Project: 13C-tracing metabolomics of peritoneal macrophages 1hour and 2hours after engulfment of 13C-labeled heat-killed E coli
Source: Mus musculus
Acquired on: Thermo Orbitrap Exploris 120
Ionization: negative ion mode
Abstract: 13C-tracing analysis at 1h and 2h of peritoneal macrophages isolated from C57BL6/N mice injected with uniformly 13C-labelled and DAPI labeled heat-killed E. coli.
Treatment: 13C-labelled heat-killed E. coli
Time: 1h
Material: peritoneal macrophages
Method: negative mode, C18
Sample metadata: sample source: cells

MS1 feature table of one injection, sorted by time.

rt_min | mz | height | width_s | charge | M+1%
1.93 | 277.145 | 5.0e5 | 2 | 1 | 21
1.93 | 313.115 | 4.0e5 | 9 | - | -
1.93 | 365.140 | 3.7e5 | 2 | - | -
1.93 | 355.112 | 3.6e5 | 2 | - | -
1.93 | 194.987 | 3.4e5 | 2 | - | -
1.93 | 169.087 | 2.9e5 | 6 | - | -
1.93 | 411.233 | 1.7e5 | 3 | - | -
1.93 | 357.109 | 1.2e5 | 2 | - | -
1.93 | 74.289 | 9.8e4 | 1 | - | -
1.93 | 365.073 | 9.4e4 | 2 | - | -
1.93 | 617.295 | 9.3e4 | 1 | - | -
1.93 | 295.086 | 3.5e5 | 9 | - | -
1.93 | 255.160 | 1.7e5 | 6 | - | -
1.93 | 66.010 | 1.6e5 | 3 | - | -
1.93 | 371.226 | 1.0e5 | 4 | - | -
1.93 | 397.254 | 8.2e4 | 4 | - | -
1.93 | 645.305 | 8.0e4 | 1 | - | -
1.94 | 383.045 | 1.5e5 | 2 | - | -
1.94 | 582.378 | 1.1e5 | 8 | - | -
1.94 | 443.066 | 1.1e5 | 2 | - | -
1.94 | 211.036 | 9.9e4 | 2 | - | -
1.94 | 97.328 | 9.6e4 | 3 | - | -
1.94 | 199.134 | 6.7e5 | 6 | 1 | 20
1.94 | 257.176 | 4.6e5 | 2 | 1 | 16
1.94 | 389.326 | 2.2e5 | 3 | - | -
1.94 | 321.174 | 2.2e5 | 1 | - | -
1.94 | 359.262 | 1.9e5 | 5 | - | -
1.94 | 153.869 | 1.8e5 | 6 | - | -
1.94 | 299.186 | 1.3e5 | 1 | - | -
1.94 | 183.012 | 1.3e5 | 2 | - | -
1.94 | 199.805 | 1.3e5 | 4 | - | -
1.95 | 571.289 | 5.3e5 | 1 | - | -
1.95 | 496.268 | 3.6e5 | 1 | - | -
1.95 | 655.198 | 2.6e5 | 2 | - | -
1.95 | 621.306 | 2.0e5 | 2 | - | -
1.95 | 217.854 | 1.8e5 | 5 | - | -
1.95 | 543.445 | 1.4e5 | 2 | - | -
1.95 | 211.134 | 1.2e5 | 10 | - | -
1.95 | 118.933 | 1.2e5 | 8 | - | -
1.95 | 345.192 | 9.0e4 | 3 | - | -
1.95 | 369.127 | 5.9e5 | 2 | 1 | 18
1.95 | 323.169 | 4.4e5 | 2 | 1 | 20
1.95 | 695.351 | 3.7e5 | 2 | 1 | 31
1.95 | 607.198 | 2.6e5 | 2 | - | -
1.95 | 451.086 | 2.1e5 | 2 | - | -
1.95 | 396.146 | 2.1e5 | 2 | - | -
1.95 | 631.198 | 1.7e5 | 1 | - | -
1.95 | 631.311 | 1.3e5 | 1 | - | -
1.95 | 395.151 | 1.2e5 | 2 | - | -
1.95 | 609.329 | 1.1e5 | 1 | - | -
1.95 | 197.118 | 1.0e5 | 5 | - | -
1.95 | 867.449 | 1.0e5 | 1 | - | -
1.95 | 156.991 | 9.5e4 | 5 | - | -
1.95 | 219.088 | 9.4e4 | 8 | - | -
1.95 | 142.020 | 9.0e4 | 12 | - | -
1.95 | 492.127 | 8.4e4 | 4 | - | -
1.96 | 279.164 | 8.3e5 | 2 | 1 | 20
1.96 | 623.345 | 7.4e5 | 1 | 1 | 25
1.96 | 216.854 | 7.4e5 | 5 | - | -
1.96 | 379.156 | 7.2e5 | 2 | 1 | 28
1.96 | 645.327 | 4.2e5 | 1 | - | -
1.96 | 719.441 | 3.7e5 | 2 | 1 | 57
1.96 | 183.012 | 3.5e5 | 2 | - | -
1.96 | 405.268 | 2.5e5 | 14 | - | -
1.96 | 77.792 | 2.5e5 | 1 | - | -
1.96 | 522.284 | 2.2e5 | 2 | - | -
1.96 | 212.131 | 1.4e5 | 6 | - | -
1.96 | 165.019 | 1.0e5 | 12 | - | -
1.96 | 128.010 | 9.5e4 | 11 | - | -
1.96 | 373.187 | 9.3e4 | 5 | - | -
1.96 | 212.127 | 8.5e4 | 4 | - | -
1.96 | 165.056 | 7.6e5 | 1 | - | -
1.96 | 597.305 | 6.5e5 | 2 | 1 | 29
1.96 | 877.371 | 4.8e5 | 1 | 1 | 46
1.96 | 236.105 | 4.5e5 | 2 | - | -
1.96 | 270.208 | 4.3e5 | 2 | - | -
1.96 | 343.212 | 4.2e5 | 2 | - | -
1.96 | 329.153 | 3.7e5 | 2 | 1 | 36
1.96 | 221.155 | 3.7e5 | 1 | - | -
1.96 | 647.320 | 2.7e5 | 2 | - | -
1.96 | 434.237 | 2.1e5 | 2 | - | -
1.96 | 129.056 | 1.8e5 | 25 | - | -
1.96 | 572.296 | 1.4e5 | 2 | - | -
1.96 | 557.310 | 1.3e5 | 1 | - | -
1.96 | 356.172 | 1.2e5 | 2 | - | -
1.96 | 225.150 | 9.5e4 | 3 | - | -
1.96 | 93.824 | 8.2e4 | 4 | - | -
1.96 | 305.216 | 5.7e5 | 2 | - | -
1.96 | 291.160 | 1.7e5 | 2 | - | -
1.96 | 152.035 | 1.3e5 | 2 | - | -
1.96 | 287.186 | 1.3e5 | 5 | - | -
1.96 | 312.117 | 1.1e5 | 4 | - | -
1.96 | 147.959 | 1.0e5 | 6 | - | -
1.96 | 503.108 | 1.0e5 | 3 | - | -
1.96 | 343.995 | 9.3e4 | 5 | - | -
1.96 | 224.122 | 8.5e4 | 2 | - | -
1.97 | 533.289 | 4.0e5 | 2 | - | -
1.97 | 483.273 | 3.8e5 | 2 | - | -
1.97 | 284.223 | 2.9e5 | 1 | - | -
1.97 | 97.328 | 1.4e5 | 2 | - | -
1.97 | 257.133 | 1.2e5 | 9 | - | -
1.97 | 158.061 | 1.1e5 | 1 | - | -
1.97 | 297.244 | 8.5e4 | 6 | - | -
1.97 | 337.184 | 2.5e5 | 3 | - | -
1.97 | 155.108 | 1.3e5 | 6 | - | -
1.97 | 657.214 | 1.0e5 | 2 | - | -
1.97 | 115.921 | 8.0e4 | 2 | - | -
1.98 | 383.143 | 4.2e5 | 2 | 1 | 29
1.98 | 637.360 | 2.1e5 | 2 | - | -
1.98 | 583.325 | 2.0e5 | 2 | - | -
1.98 | 101.061 | 8.5e4 | 20 | - | -
1.98 | 425.110 | 8.8e5 | 2 | 1 | 19
1.98 | 609.214 | 7.7e5 | 2 | 1 | 37
1.98 | 393.172 | 5.8e5 | 3 | 1 | 25
1.98 | 401.302 | 5.3e5 | 2 | 1 | 26
1.98 | 651.376 | 4.6e5 | 1 | 1 | 39
1.98 | 733.457 | 4.2e5 | 2 | 1 | 57
1.98 | 709.367 | 3.4e5 | 2 | 1 | 52
1.98 | 673.358 | 3.3e5 | 1 | - | -
1.98 | 81.296 | 2.0e5 | 2 | - | -
1.98 | 115.040 | 1.9e5 | 24 | - | -
1.98 | 659.343 | 1.9e5 | 2 | - | -
1.98 | 362.237 | 1.9e5 | 2 | - | -
1.98 | 332.174 | 1.6e5 | 3 | - | -
1.98 | 269.176 | 1.5e5 | 7 | - | -
1.98 | 251.114 | 1.4e5 | 11 | - | -
1.98 | 465.102 | 1.3e5 | 3 | - | -
1.98 | 221.082 | 8.1e4 | 4 | - | -
1.99 | 227.165 | 8.0e5 | 2 | - | -
1.99 | 323.190 | 4.2e5 | 1 | - | -
1.99 | 407.187 | 2.8e5 | 4 | - | -
1.99 | 227.108 | 2.5e5 | 1 | - | -
1.99 | 387.286 | 2.5e5 | 2 | - | -
1.99 | 327.218 | 1.5e5 | 2 | - | -
1.99 | 963.408 | 1.4e5 | 2 | - | -
1.99 | 820.967 | 1.4e5 | 4 | - | -
1.99 | 410.162 | 1.3e5 | 2 | - | -
1.99 | 177.095 | 1.2e5 | 6 | - | -
1.99 | 155.866 | 1.1e5 | 8 | - | -
1.99 | 93.001 | 1.1e5 | 8 | - | -
1.99 | 93.824 | 1.0e5 | 2 | - | -
1.99 | 331.284 | 8.1e4 | 2 | - | -
1.99 | 441.253 | 6.0e5 | 1 | 1 | 26
1.99 | 299.081 | 1.9e5 | 8 | - | -
1.99 | 97.328 | 1.9e5 | 1 | - | -
1.99 | 161.914 | 1.8e5 | 14 | - | -
1.99 | 134.897 | 1.2e5 | 3 | - | -
1.99 | 331.176 | 1.0e5 | 8 | - | -
2.00 | 229.181 | 8.1e5 | 2 | 1 | 13
2.00 | 485.279 | 4.3e5 | 1 | - | -
2.00 | 329.233 | 3.1e5 | 2 | - | -
2.00 | 388.253 | 3.0e5 | 1 | - | -
2.00 | 160.935 | 2.5e5 | 14 | - | -
2.00 | 535.304 | 2.9e5 | 1 | - | -
2.00 | 529.305 | 2.5e5 | 1 | - | -
2.00 | 297.047 | 1.3e5 | 2 | - | -
2.00 | 403.196 | 1.0e5 | 3 | - | -
2.01 | 126.965 | 6.3e5 | 27 | - | -
2.01 | 747.473 | 2.9e5 | 2 | 1 | 63
2.01 | 723.382 | 2.1e5 | 2 | - | -
2.01 | 215.051 | 1.9e5 | 1 | - | -
2.01 | 289.054 | 1.5e5 | 1 | - | -
2.01 | 421.204 | 1.5e5 | 2 | - | -
2.01 | 371.226 | 1.2e5 | 2 | - | -
2.01 | 147.019 | 1.0e5 | 11 | - | -
2.01 | 507.191 | 9.7e4 | 1 | - | -
2.01 | 228.169 | 9.3e4 | 4 | - | -
2.01 | 271.192 | 3.3e5 | 2 | - | -
2.01 | 439.125 | 2.8e5 | 2 | - | -
2.01 | 66.591 | 2.5e5 | 1 | - | -
2.01 | 397.158 | 2.2e5 | 2 | - | -
2.01 | 699.246 | 1.9e5 | 1 | - | -
2.01 | 473.403 | 4.6e5 | 2 | - | -
2.01 | 461.250 | 1.6e5 | 2 | 2 | 55
2.01 | 399.155 | 1.1e5 | 2 | - | -
2.02 | 305.067 | 5.6e5 | 3 | - | -
2.02 | 341.044 | 5.0e5 | 4 | - | -
2.02 | 97.328 | 2.4e5 | 2 | - | -
2.02 | 343.041 | 2.2e5 | 3 | - | -
2.02 | 299.187 | 2.0e5 | 2 | - | -
2.02 | 748.569 | 1.8e5 | 12 | - | -
2.02 | 449.312 | 1.5e5 | 2 | - | -
2.02 | 395.239 | 1.3e5 | 7 | - | -
2.02 | 159.939 | 8.6e4 | 14 | - | -
2.02 | 585.341 | 4.1e5 | 1 | 1 | 33
2.02 | 305.176 | 3.3e5 | 2 | - | -
2.02 | 358.122 | 1.7e5 | 7 | - | -
2.02 | 357.228 | 1.3e5 | 4 | - | -
2.02 | 93.824 | 1.3e5 | 4 | - | -
2.02 | 228.990 | 1.2e5 | 23 | - | -
2.03 | 412.171 | 2.5e5 | 5 | - | -
2.03 | 92.928 | 1.3e5 | 8 | - | -
2.03 | 526.203 | 1.3e5 | 11 | - | -
2.03 | 287.223 | 1.0e5 | 5 | - | -
2.03 | 790.557 | 8.1e4 | 2 | - | -
2.03 | 417.211 | 6.4e5 | 2 | 1 | 23
2.03 | 237.150 | 2.4e5 | 4 | - | -
2.03 | 869.675 | 1.3e5 | 3 | - | -
2.03 | 838.597 | 1.2e5 | 7 | - | -
2.03 | 742.539 | 1.2e5 | 6 | - | -
2.04 | 353.215 | 3.6e5 | 2 | - | -
2.04 | 511.304 | 2.3e5 | 2 | - | -
2.04 | 462.257 | 2.2e5 | 2 | - | -
2.04 | 229.144 | 2.0e5 | 2 | - | -
2.04 | 363.221 | 1.4e5 | 2 | - | -
2.04 | 224.028 | 8.4e5 | 2 | - | -
2.04 | 425.258 | 4.1e5 | 1 | - | -
2.04 | 321.211 | 4.0e5 | 1 | - | -
2.04 | 869.610 | 2.2e5 | 7 | - | -
2.04 | 537.320 | 1.8e5 | 2 | - | -
2.04 | 390.269 | 1.7e5 | 1 | - | -
2.04 | 285.065 | 1.4e5 | 8 | - | -
2.04 | 375.269 | 9.8e4 | 6 | - | -
2.04 | 115.076 | 9.5e4 | 2 | - | -
2.04 | 291.200 | 8.1e4 | 2 | - | -
2.05 | 445.186 | 4.4e5 | 2 | - | -
2.05 | 351.221 | 2.4e5 | 1 | - | -
2.05 | 819.960 | 1.1e5 | 4 | - | -
2.05 | 521.119 | 8.0e4 | 2 | - | -
2.05 | 311.117 | 7.2e5 | 12 | - | -
2.05 | 283.192 | 2.4e5 | 3 | - | -
2.05 | 409.272 | 1.2e5 | 3 | - | -
2.05 | 762.528 | 9.7e4 | 3 | - | -
2.05 | 903.463 | 8.1e5 | 2 | 2 | 120
2.05 | 919.458 | 6.3e5 | 2 | 2 | 94
2.05 | 347.094 | 4.9e5 | 10 | - | -
2.05 | 747.566 | 4.0e5 | 13 | - | -
2.05 | 804.576 | 3.0e5 | 9 | 1 | 42
2.05 | 924.469 | 2.1e5 | 1 | - | -
2.05 | 375.314 | 1.8e5 | 7 | - | -
2.05 | 497.129 | 1.6e5 | 5 | - | -
2.05 | 513.310 | 1.5e5 | 1 | - | -
2.05 | 135.043 | 1.4e5 | 8 | - | -
2.05 | 390.294 | 1.3e5 | 5 | - | -
2.05 | 385.154 | 1.1e5 | 2 | - | -
2.05 | 301.202 | 1.1e5 | 2 | - | -
2.05 | 407.283 | 1.1e5 | 3 | - | -
2.05 | 399.252 | 8.8e4 | 3 | - | -
2.06 | 765.913 | 5.3e5 | 7 | - | -
2.06 | 932.466 | 2.1e5 | 1 | - | -
2.06 | 830.591 | 1.9e5 | 9 | - | -
2.06 | 448.167 | 1.5e5 | 3 | - | -
2.06 | 347.226 | 1.4e5 | 2 | - | -
2.06 | 941.467 | 1.1e5 | 2 | - | -
2.06 | 506.137 | 9.8e4 | 2 | - | -
2.06 | 892.607 | 9.5e4 | 3 | - | -
2.06 | 855.595 | 8.2e4 | 3 | - | -
2.06 | 395.244 | 6.4e5 | 1 | 1 | 26
2.06 | 195.139 | 3.5e5 | 1 | - | -
2.06 | 461.249 | 3.3e5 | 2 | 2 | 68
2.06 | 666.060 | 3.0e5 | 2 | 1 | 63
2.06 | 757.915 | 2.8e5 | 3 | - | -
2.06 | 354.203 | 2.5e5 | 3 | - | -
2.06 | 375.257 | 2.5e5 | 2 | - | -
2.06 | 389.345 | 1.6e5 | 3 | - | -
2.06 | 460.206 | 1.4e5 | 1 | - | -
2.06 | 101.061 | 9.1e4 | 2 | - | -
2.06 | 324.200 | 8.9e4 | 2 | - | -
2.06 | 802.597 | 8.3e4 | 5 | - | -
2.07 | 358.242 | 7.3e5 | 2 | 1 | 22
2.07 | 489.278 | 5.4e5 | 3 | 1 | 27
2.07 | 959.019 | 3.5e5 | 2 | - | -
2.07 | 408.269 | 3.4e5 | 3 | - | -
2.07 | 403.252 | 2.5e5 | 16 | - | -
2.07 | 872.694 | 2.0e5 | 14 | - | -
2.07 | 385.171 | 1.8e5 | 3 | - | -
2.07 | 93.824 | 1.7e5 | 3 | - | -
2.07 | 843.595 | 1.5e5 | 9 | - | -
2.07 | 389.283 | 1.5e5 | 4 | - | -
2.07 | 372.142 | 1.3e5 | 4 | - | -
2.07 | 523.217 | 1.0e5 | 3 | - | -
2.07 | 429.244 | 9.8e4 | 2 | - | -
2.07 | 847.647 | 9.8e4 | 5 | - | -
2.07 | 766.415 | 4.3e5 | 5 | - | -
2.07 | 83.025 | 2.4e5 | 2 | - | -
2.07 | 841.579 | 2.0e5 | 8 | - | -
2.07 | 439.274 | 1.7e5 | 2 | - | -
2.07 | 826.560 | 1.7e5 | 12 | - | -
2.07 | 828.572 | 1.3e5 | 6 | - | -
2.07 | 417.090 | 1.3e5 | 4 | - | -
2.07 | 345.168 | 1.0e5 | 4 | - | -
2.08 | 223.134 | 2.8e5 | 1 | - | -
2.08 | 959.521 | 1.7e5 | 5 | - | -
2.08 | 783.902 | 1.7e5 | 3 | - | -
2.08 | 384.177 | 1.4e5 | 10 | - | -
2.08 | 359.120 | 1.4e5 | 10 | - | -
2.08 | 945.509 | 1.3e5 | 2 | - | -
2.08 | 228.169 | 1.1e5 | 1 | - | -
2.08 | 812.581 | 1.0e5 | 5 | - | -
2.08 | 343.231 | 9.4e4 | 2 | - | -
2.08 | 792.576 | 5.5e5 | 20 | - | -
2.08 | 371.244 | 2.4e5 | 3 | - | -
2.08 | 854.591 | 1.5e5 | 4 | - | -
2.08 | 132.868 | 1.4e5 | 11 | - | -
2.08 | 94.981 | 8.3e4 | 1 | - | -
2.09 | 169.123 | 4.1e5 | 3 | - | -
2.09 | 299.223 | 3.7e5 | 2 | - | -
2.09 | 525.201 | 3.6e5 | 14 | - | -
2.09 | 778.560 | 2.8e5 | 9 | - | -
2.09 | 513.238 | 1.4e5 | 2 | - | -
2.09 | 341.091 | 1.3e5 | 11 | - | -
2.09 | 817.580 | 1.2e5 | 4 | - | -
2.09 | 325.079 | 9.9e4 | 1 | - | -
2.09 | 784.513 | 9.0e4 | 1 | - | -
2.09 | 850.560 | 8.8e4 | 2 | - | -
2.09 | 840.576 | 4.3e5 | 12 | - | -
2.09 | 207.139 | 2.6e5 | 1 | - | -
2.09 | 479.295 | 2.0e5 | 2 | - | -
2.09 | 361.242 | 1.8e5 | 9 | - | -
2.09 | 853.615 | 1.8e5 | 14 | - | -
2.09 | 378.301 | 1.7e5 | 5 | - | -
2.09 | 866.591 | 1.6e5 | 6 | - | -
2.09 | 723.517 | 1.6e5 | 12 | - | -
2.09 | 413.175 | 1.1e5 | 2 | - | -
2.09 | 461.349 | 9.7e4 | 4 | - | -
2.10 | 443.196 | 8.4e5 | 11 | - | -
2.10 | 788.428 | 2.3e5 | 4 | - | -
2.10 | 551.363 | 1.9e5 | 2 | - | -
2.10 | 431.177 | 1.8e5 | 5 | - | -
2.10 | 749.532 | 1.6e5 | 8 | - | -
2.10 | 371.084 | 1.6e5 | 15 | - | -
2.10 | 160.038 | 1.4e5 | 8 | - | -
2.10 | 785.402 | 1.2e5 | 3 | - | -
2.10 | 297.207 | 1.2e5 | 3 | - | -
2.10 | 243.160 | 1.2e5 | 6 | - | -
2.10 | 372.294 | 1.0e5 | 3 | - | -
2.10 | 389.287 | 3.2e5 | 5 | - | -
2.10 | 375.273 | 1.5e5 | 5 | - | -
2.10 | 335.223 | 1.2e5 | 3 | - | -
2.10 | 241.181 | 5.0e5 | 4 | - | -
2.10 | 565.396 | 2.4e5 | 2 | - | -
2.10 | 746.513 | 2.0e5 | 12 | - | -
2.10 | 813.471 | 2.0e5 | 1 | - | -
2.10 | 390.329 | 2.0e5 | 5 | - | -
2.10 | 946.012 | 1.4e5 | 2 | - | -
2.10 | 499.419 | 1.1e5 | 2 | - | -
2.11 | 571.328 | 5.4e5 | 2 | - | -
2.11 | 631.516 | 3.3e5 | 2 | 1 | 32
2.11 | 763.588 | 1.9e5 | 7 | - | -
2.11 | 857.675 | 1.8e5 | 10 | - | -
2.11 | 93.824 | 1.7e5 | 1 | - | -
2.11 | 796.548 | 1.2e5 | 2 | - | -
2.11 | 239.094 | 1.2e5 | 1 | - | -
2.11 | 531.248 | 1.2e5 | 2 | - | -
2.11 | 778.596 | 1.1e5 | 9 | - | -
2.11 | 585.492 | 4.0e5 | 1 | - | -
2.11 | 349.091 | 2.6e5 | 9 | - | -
2.11 | 758.417 | 2.6e5 | 1 | - | -
2.11 | 742.539 | 1.3e5 | 3 | - | -
2.11 | 239.126 | 1.3e5 | 3 | - | -
2.11 | 491.359 | 1.2e5 | 4 | - | -
2.11 | 404.328 | 1.2e5 | 6 | - | -
2.11 | 795.551 | 1.0e5 | 2 | - | -
2.11 | 791.542 | 1.0e5 | 2 | - | -
2.11 | 393.296 | 9.8e4 | 5 | - | -
2.11 | 236.096 | 8.4e4 | 2 | - | -
2.12 | 852.612 | 3.5e5 | 12 | - | -
2.12 | 481.115 | 2.1e5 | 6 | - | -
2.12 | 427.190 | 1.5e5 | 1 | - | -
2.12 | 281.249 | 1.1e5 | 11 | - | -
2.12 | 867.595 | 1.0e5 | 2 | - | -
2.12 | 208.984 | 1.0e5 | 3 | - | -
2.12 | 818.592 | 6.5e5 | 18 | - | -
2.12 | 545.264 | 2.1e5 | 13 | - | -
2.12 | 766.916 | 2.0e5 | 7 | - | -
2.12 | 93.824 | 2.0e5 | 2 | - | -
2.12 | 958.517 | 2.0e5 | 8 | - | -
2.12 | 359.223 | 1.7e5 | 2 | - | -
2.12 | 240.077 | 1.2e5 | 2 | - | -
2.12 | 369.259 | 1.1e5 | 3 | - | -
2.12 | 241.074 | 9.3e4 | 2 | - | -
2.13 | 762.585 | 5.2e5 | 15 | - | -
2.13 | 844.607 | 4.6e5 | 14 | - | -
2.13 | 521.219 | 4.3e5 | 4 | - | -
2.13 | 871.691 | 3.6e5 | 13 | - | -
2.13 | 167.144 | 2.9e5 | 2 | - | -
2.13 | 758.579 | 2.7e5 | 8 | - | -
2.13 | 842.591 | 2.7e5 | 13 | - | -
2.13 | 429.333 | 2.7e5 | 2 | - | -
2.13 | 820.967 | 2.2e5 | 9 | 2 | 103
2.13 | 726.544 | 1.8e5 | 7 | - | -
2.13 | 253.181 | 1.8e5 | 3 | - | -
2.13 | 845.675 | 1.5e5 | 2 | - | -
2.13 | 248.080 | 1.4e5 | 9 | - | -
2.13 | 744.555 | 1.4e5 | 7 | - | -
2.13 | 769.535 | 1.3e5 | 2 | - | -
2.13 | 525.311 | 1.2e5 | 4 | - | -
2.13 | 812.581 | 1.2e5 | 1 | - | -
2.13 | 257.212 | 7.1e5 | 2 | - | -
2.13 | 524.278 | 6.3e5 | 2 | 1 | 28
2.13 | 413.166 | 3.7e5 | 14 | - | -
2.13 | 311.223 | 3.0e5 | 8 | - | -
2.13 | 423.145 | 2.5e5 | 10 | - | -
2.13 | 812.969 | 1.8e5 | 7 | - | -
2.13 | 227.202 | 1.8e5 | 16 | - | -
2.13 | 93.021 | 1.7e5 | 31 | - | -
2.13 | 161.022 | 1.6e5 | 16 | - | -
2.13 | 373.135 | 1.3e5 | 9 | - | -
2.13 | 363.275 | 1.3e5 | 5 | - | -
2.13 | 219.088 | 1.3e5 | 2 | - | -
